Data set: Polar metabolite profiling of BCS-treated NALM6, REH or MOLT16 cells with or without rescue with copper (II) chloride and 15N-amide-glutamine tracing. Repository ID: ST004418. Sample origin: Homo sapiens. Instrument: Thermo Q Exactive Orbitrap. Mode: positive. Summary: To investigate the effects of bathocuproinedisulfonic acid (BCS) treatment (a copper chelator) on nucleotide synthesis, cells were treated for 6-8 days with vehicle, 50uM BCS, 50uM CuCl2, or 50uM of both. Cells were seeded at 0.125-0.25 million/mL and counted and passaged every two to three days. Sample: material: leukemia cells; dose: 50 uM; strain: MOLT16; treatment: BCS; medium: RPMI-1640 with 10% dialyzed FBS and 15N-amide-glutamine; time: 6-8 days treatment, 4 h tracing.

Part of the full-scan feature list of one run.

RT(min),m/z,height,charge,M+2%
14.66,116.071,3.1e5,-,-
14.66,175.109,2.7e5,-,-
14.66,138.106,2.2e5,-,-
14.66,710.073,1.5e5,-,-
14.66,235.056,1.5e5,-,-
14.66,175.058,9.6e4,-,-
14.66,187.132,9.2e4,-,-
14.68,184.124,9.3e5,-,-
14.68,175.127,5.9e5,-,-
14.68,207.109,3.7e5,-,-
14.68,184.130,3.5e5,-,-
14.68,238.115,1.8e5,-,-
14.68,185.119,1.7e5,-,-
14.68,185.136,1.5e5,-,-
14.68,175.132,1.3e5,-,-
14.68,186.134,9.2e4,-,-
14.71,428.035,8.3e4,-,-
14.73,75.076,1.1e5,-,-
14.76,175.144,9.5e4,-,-
14.76,124.041,8.3e4,-,-
14.81,185.121,9.4e4,-,-
14.81,518.089,8.7e4,-,-
14.86,521.065,1.3e5,-,-
15.22,391.960,8.5e4,-,-
15.34,218.186,1.7e5,-,-
15.37,230.027,8.7e4,-,-
15.40,403.043,8.4e4,-,-
15.58,100.087,9.0e4,-,-
15.81,430.000,1.0e5,-,-
15.83,456.938,2.1e5,1,-
15.99,128.954,9.3e5,-,-
16.14,129.066,9.0e4,-,-
16.17,322.909,1.3e5,-,-
16.22,396.914,1.1e5,-,-
16.30,147.077,1.0e5,-,-
16.32,207.098,9.8e4,-,-
16.55,236.124,5.8e5,1,-
16.58,206.114,3.6e5,1,-
16.71,226.180,9.1e5,1,-
16.73,276.195,1.4e5,-,-
16.84,400.886,1.3e5,-,-
16.86,382.876,8.9e4,-,-
16.97,399.249,2.1e5,-,-
16.99,244.190,6.0e5,-,-
17.02,212.165,1.5e5,-,-
17.17,289.248,1.1e5,-,-
17.20,172.134,2.3e5,-,-
17.20,184.181,9.9e4,-,-
17.20,280.983,9.3e4,-,-
17.20,177.101,8.5e4,-,-
17.35,256.983,1.1e5,-,-
17.40,177.087,1.5e5,-,-
17.45,139.018,1.5e5,-,-
17.58,346.981,8.5e4,-,-
17.61,304.898,1.3e5,-,-
17.69,311.944,1.0e5,-,-
17.76,163.133,1.4e5,-,-
17.76,233.967,8.6e4,-,-
17.79,274.994,1.2e5,-,-
17.87,221.017,9.9e4,-,-
17.92,452.880,1.6e5,-,-
17.92,278.902,1.0e5,-,-
18.00,375.936,2.2e5,-,-
18.00,378.899,1.3e5,-,-
18.05,198.001,1.1e5,-,-
18.15,351.936,2.4e5,-,-
18.18,440.942,1.2e5,-,-
18.20,122.007,1.1e5,-,-
18.23,273.960,1.1e5,-,-
18.25,135.077,1.2e5,-,-
18.36,244.932,1.1e5,-,-
18.46,418.892,8.2e4,-,-
18.48,297.959,1.9e5,-,-
18.51,374.902,4.0e5,-,-
18.51,143.040,3.5e5,-,-
18.51,197.017,1.7e5,-,-
18.54,161.050,1.3e5,-,-
18.54,438.840,1.2e5,-,-
18.61,344.891,9.0e4,-,-
18.61,140.959,8.2e4,-,-
18.64,296.925,2.7e5,-,-
18.64,422.866,1.0e5,1,-
18.67,202.922,1.5e5,-,-
18.67,266.914,1.0e5,-,-
18.67,378.873,1.0e5,-,-
18.67,119.040,1.0e5,-,-
18.67,164.930,8.7e4,-,-
18.69,186.944,4.5e5,1,14
18.69,226.937,2.9e5,1,15
18.69,250.891,2.0e5,-,-
18.69,218.949,1.3e5,-,-
18.69,362.897,1.1e5,-,-
18.69,268.893,1.0e5,-,-
18.69,202.934,9.0e4,-,-
18.69,400.856,8.3e4,-,-
18.72,292.907,2.7e5,1,15
18.72,290.883,1.6e5,-,-
18.72,530.815,9.4e4,-,-
18.72,308.885,8.3e4,-,-
18.72,374.856,8.2e4,-,-
